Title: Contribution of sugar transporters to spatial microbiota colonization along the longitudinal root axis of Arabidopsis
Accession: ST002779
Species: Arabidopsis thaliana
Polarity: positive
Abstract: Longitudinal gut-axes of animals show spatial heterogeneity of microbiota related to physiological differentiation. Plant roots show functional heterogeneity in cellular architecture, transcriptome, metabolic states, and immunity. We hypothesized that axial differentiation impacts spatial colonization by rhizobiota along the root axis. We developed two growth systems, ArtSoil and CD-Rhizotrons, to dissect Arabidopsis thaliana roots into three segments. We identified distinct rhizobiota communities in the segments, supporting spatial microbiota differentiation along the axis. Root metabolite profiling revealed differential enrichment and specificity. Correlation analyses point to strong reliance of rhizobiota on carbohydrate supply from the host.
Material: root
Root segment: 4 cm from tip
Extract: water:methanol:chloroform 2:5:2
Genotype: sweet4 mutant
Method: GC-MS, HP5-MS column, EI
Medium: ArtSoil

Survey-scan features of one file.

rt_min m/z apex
11.99 363.1 1.7e3
12.00 283.0 5.2e3
12.00 241.0 4.2e3
12.00 243.0 2.4e3
12.02 331.1 2.0e3
12.02 230.0 2.0e3
12.03 158.0 2.9e3
12.03 157.1 1.0e4
12.03 257.0 1.7e3
12.03 142.0 1.7e3
12.04 328.1 1.7e3
12.04 327.1 4.1e3
12.04 254.0 2.0e3
12.07 244.1 2.8e3
12.08 217.1 1.6e4
12.12 159.0 4.4e3
12.12 186.1 3.1e3
12.12 188.0 2.5e3
12.13 216.1 2.9e3
12.13 142.1 1.1e4
12.13 70.0 5.4e3
12.13 102.0 3.2e3
12.13 143.0 3.0e3
12.13 144.0 1.9e3
12.17 321.1 2.0e3
12.17 221.1 4.4e3
12.17 113.0 4.0e3
12.17 220.1 2.3e3
12.17 172.0 1.7e3
12.18 100.1 1.5e4
12.18 133.0 1.3e4
12.18 204.1 1.0e4
12.18 258.1 9.2e3
12.18 115.0 5.1e3
12.18 245.2 5.0e3
12.18 140.0 4.8e3
12.18 174.0 4.3e3
12.18 274.1 4.2e3
12.18 320.1 3.9e3
12.18 364.1 3.9e3
